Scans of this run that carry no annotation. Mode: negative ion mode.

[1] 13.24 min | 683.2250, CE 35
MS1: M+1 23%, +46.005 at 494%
341.0549:999 342.1423:511 343.2326:862

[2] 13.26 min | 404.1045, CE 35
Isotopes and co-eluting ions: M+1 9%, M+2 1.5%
242.0270:999 341.1890:319

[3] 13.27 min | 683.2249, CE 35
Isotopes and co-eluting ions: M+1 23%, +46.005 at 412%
341.0790:989 342.1263:758 343.1819:999

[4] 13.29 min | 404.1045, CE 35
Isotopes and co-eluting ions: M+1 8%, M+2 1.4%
341.1937:999

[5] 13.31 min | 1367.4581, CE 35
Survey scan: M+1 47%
1347.7688:999

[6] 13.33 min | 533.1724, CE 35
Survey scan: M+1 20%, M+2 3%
191.1036:999

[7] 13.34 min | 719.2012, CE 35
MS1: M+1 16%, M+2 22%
539.2702:999 701.2065:535

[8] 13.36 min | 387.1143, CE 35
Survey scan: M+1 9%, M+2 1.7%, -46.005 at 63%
341.0745:178 342.6526:217 343.2815:999

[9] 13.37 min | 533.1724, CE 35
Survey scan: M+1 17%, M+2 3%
191.0214:999

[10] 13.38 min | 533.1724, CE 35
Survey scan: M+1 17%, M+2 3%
191.0705:999 192.0793:610

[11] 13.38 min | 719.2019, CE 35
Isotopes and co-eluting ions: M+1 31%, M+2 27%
340.3844:278 377.0752:715 539.6196:999

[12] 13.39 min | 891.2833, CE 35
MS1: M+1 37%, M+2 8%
759.5314:441 811.3771:296 872.1889:999

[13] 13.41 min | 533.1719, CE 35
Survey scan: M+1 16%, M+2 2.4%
190.9911:999 192.0643:221

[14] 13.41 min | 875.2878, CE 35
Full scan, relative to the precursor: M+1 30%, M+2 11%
803.1270:999

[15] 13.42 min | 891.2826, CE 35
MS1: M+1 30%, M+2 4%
676.6888:596 760.0977:999 872.3506:548

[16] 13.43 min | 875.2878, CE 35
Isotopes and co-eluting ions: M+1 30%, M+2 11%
591.3849:999

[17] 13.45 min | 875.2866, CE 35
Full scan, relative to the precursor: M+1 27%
591.1153:999 846.4581:343

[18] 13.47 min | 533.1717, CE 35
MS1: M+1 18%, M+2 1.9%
191.0099:999 192.0651:331 193.1376:318 323.2010:25

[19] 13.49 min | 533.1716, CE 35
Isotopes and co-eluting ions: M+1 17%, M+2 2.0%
191.0773:999 192.1497:342 193.1306:398

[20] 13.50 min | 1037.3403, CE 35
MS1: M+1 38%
807.2476:999

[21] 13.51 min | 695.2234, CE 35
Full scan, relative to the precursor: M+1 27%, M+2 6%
353.1427:184 503.2516:999

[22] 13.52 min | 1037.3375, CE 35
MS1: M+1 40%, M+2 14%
479.3078:999

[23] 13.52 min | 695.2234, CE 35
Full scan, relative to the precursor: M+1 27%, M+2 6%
503.6815:999 504.3664:955 666.6067:417

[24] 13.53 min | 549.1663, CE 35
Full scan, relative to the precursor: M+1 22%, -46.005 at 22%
191.0391:336 207.0679:999 322.9932:642 335.2417:81 374.9383:463 429.4379:107 503.1816:164 505.1232:107

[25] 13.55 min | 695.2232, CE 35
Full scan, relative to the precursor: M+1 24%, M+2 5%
503.1010:461 504.4051:999

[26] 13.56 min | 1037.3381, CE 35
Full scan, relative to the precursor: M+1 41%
876.1284:809 1020.2532:999

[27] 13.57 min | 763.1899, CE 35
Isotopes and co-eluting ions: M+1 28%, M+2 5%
259.1653:191 571.1898:255 656.9265:191 659.1505:220 665.2289:999

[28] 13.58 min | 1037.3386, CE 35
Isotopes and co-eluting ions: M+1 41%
808.3379:999

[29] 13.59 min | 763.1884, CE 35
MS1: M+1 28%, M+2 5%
241.1296:180 259.0193:999 645.2610:80 665.4802:430

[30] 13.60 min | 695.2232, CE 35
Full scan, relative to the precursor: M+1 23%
323.2538:76 353.1611:183 355.1782:227 469.0433:98 503.0922:261 504.5217:240 505.2863:999 553.4619:46 613.0976:80

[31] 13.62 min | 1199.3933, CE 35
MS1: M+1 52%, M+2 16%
695.4909:941 1061.0494:999

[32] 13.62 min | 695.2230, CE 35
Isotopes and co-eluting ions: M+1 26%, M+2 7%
355.3674:33 386.7286:31 503.1922:95 504.0947:233 505.2424:999 613.3049:136 665.3782:21 666.8665:52

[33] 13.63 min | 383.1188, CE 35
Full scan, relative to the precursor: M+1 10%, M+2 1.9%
179.0343:21 191.0300:999 192.1439:521 193.1268:897 205.1111:39

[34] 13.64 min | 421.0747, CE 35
191.0287:999

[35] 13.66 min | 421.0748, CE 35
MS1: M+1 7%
191.0605:999

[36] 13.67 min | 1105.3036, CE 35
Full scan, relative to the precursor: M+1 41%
893.7596:141 1066.2527:450 1085.9558:999

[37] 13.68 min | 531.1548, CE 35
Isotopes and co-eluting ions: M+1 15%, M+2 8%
179.1241:138 191.1780:241 341.1061:999 351.2415:96 412.8088:97 470.9423:481 513.2725:96

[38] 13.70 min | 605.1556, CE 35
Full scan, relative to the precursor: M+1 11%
379.1887:42 397.1417:54 429.2268:999 439.1973:89 457.1719:152 471.1893:62 511.1553:69 529.2643:188 543.2592:87 561.2873:35 587.1638:450

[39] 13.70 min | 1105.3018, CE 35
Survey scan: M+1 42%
743.9541:999 1085.6372:378

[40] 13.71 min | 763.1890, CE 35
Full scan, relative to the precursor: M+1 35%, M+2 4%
528.0582:459 530.2870:149 533.0884:167 534.2118:999 556.3520:179 569.8748:179 571.9448:197 572.6707:141 704.1355:305

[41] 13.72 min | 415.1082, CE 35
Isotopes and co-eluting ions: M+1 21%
184.9180:316 191.1263:356 322.1276:128 329.0192:118 340.2355:182 353.2549:150 355.1619:999 397.3665:796

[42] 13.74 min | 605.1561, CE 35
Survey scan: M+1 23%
307.0077:22 379.1215:64 397.2317:48 429.1487:999 439.1317:96 457.1962:170 471.1823:68 511.3096:79 529.1795:207 543.1627:103 587.1940:522

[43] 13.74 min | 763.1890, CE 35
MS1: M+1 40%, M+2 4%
422.2642:403 534.3466:999 555.8282:517 574.0488:283

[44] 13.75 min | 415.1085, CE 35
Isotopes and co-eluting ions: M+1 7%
169.0815:390 171.1382:470 184.9480:229 189.1321:761 190.9995:413 222.7824:458 323.0684:731 335.1241:731 341.0962:275 343.0577:568 380.9381:535 396.1621:999 397.1642:670

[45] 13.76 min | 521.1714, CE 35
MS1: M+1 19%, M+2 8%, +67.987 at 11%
178.9573:999 328.9604:770 503.4791:111 504.1229:60

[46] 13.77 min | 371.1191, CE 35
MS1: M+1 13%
131.0193:79 140.9919:999 161.0085:178 163.0884:213 281.1185:118 339.3558:662

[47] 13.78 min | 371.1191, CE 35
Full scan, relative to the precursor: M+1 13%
191.0802:999 259.2031:216 300.9913:221 355.2960:310

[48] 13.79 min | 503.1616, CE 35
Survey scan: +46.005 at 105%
178.9562:21 191.0629:999 293.1131:25 311.1223:78 323.1356:107 341.1585:34 485.0232:43

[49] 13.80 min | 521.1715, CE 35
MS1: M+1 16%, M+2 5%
179.1840:999 191.1318:21 191.9946:35 304.0909:55 310.8105:70 322.1376:37 329.0107:526 340.9332:33 398.0322:32 462.1794:71 503.1371:72

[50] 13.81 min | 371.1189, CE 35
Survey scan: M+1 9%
113.1079:250 130.9357:125 174.9437:435 181.1678:98 209.1012:223 261.2613:999 276.8003:139 291.1345:505 303.3068:181 308.9125:182 352.7929:408

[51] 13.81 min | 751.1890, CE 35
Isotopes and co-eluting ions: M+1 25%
447.8031:610 505.6730:301 529.1028:699 533.2861:246 557.1543:369 559.1257:758 571.0640:206 613.2595:157 630.6218:485 733.2083:999

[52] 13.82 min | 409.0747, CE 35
161.0436:28 178.9859:999 191.1226:576 363.2310:26 390.9563:104

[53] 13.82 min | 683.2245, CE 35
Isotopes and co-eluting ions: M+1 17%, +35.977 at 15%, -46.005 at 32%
209.1193:63 315.2485:21 340.2683:53 341.2385:999 341.9630:45 353.2010:24 408.1061:36 437.3449:21 452.9841:32 462.3046:55 466.0416:67 490.8391:74 503.2928:44 505.5200:22 533.3232:93

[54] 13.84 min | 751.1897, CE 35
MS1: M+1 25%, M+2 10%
303.1678:201 391.0408:300 457.4504:428 472.9627:260 510.9577:628 521.0066:281 558.4828:799 571.0720:600 587.0423:220 589.2133:999 613.4384:401 666.3652:500 688.6474:340 733.5718:814

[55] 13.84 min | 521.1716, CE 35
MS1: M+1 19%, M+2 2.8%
309.8594:999 329.0060:203 344.0923:270 504.4509:497

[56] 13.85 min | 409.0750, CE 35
179.0993:999 191.0545:515 252.9456:28 365.3141:48 391.0888:106

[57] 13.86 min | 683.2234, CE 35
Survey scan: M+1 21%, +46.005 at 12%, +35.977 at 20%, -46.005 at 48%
209.1236:140 298.1298:45 310.2335:39 340.2106:60 341.1910:999 341.8030:43 401.1431:22 455.1218:40 490.3781:35 491.0865:25 492.9458:25 496.0218:28 503.2851:47 664.2503:21

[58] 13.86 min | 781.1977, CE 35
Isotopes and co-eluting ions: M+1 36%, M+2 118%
308.0009:222 309.0803:308 381.2966:142 439.0318:256 472.3542:219 507.3801:312 589.1949:999 591.1518:298 601.0396:241 635.1678:156 691.1298:439 735.1801:327 748.9126:438

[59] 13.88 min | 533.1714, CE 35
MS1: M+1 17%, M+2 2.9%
191.0469:999

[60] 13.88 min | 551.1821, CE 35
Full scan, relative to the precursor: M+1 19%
209.0384:999

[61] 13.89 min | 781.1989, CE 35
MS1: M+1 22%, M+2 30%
371.0532:164 391.2757:98 404.8491:90 439.2049:999 471.2368:90 475.3371:82 485.0578:244 505.1984:222 533.2178:614 558.2933:209 590.9037:312 605.7190:470 617.4194:58 631.3669:173 634.7043:90 658.8604:175 680.6769:148 734.7773:200 749.1733:264 763.6917:98

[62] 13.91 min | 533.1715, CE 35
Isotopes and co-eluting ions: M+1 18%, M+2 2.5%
191.0583:999

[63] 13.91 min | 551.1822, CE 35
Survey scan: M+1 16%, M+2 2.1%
209.0383:999

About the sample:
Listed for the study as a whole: Petroselinum crispum, blank sample
MS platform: LTQ-FT (Thermo Fisher Scientific)
This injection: organism: Petroselinum crispum; treatment: greenhouse grown, 34S labeled; cultivar: Paramount
Study: LC-MS analysis of parsley
Repository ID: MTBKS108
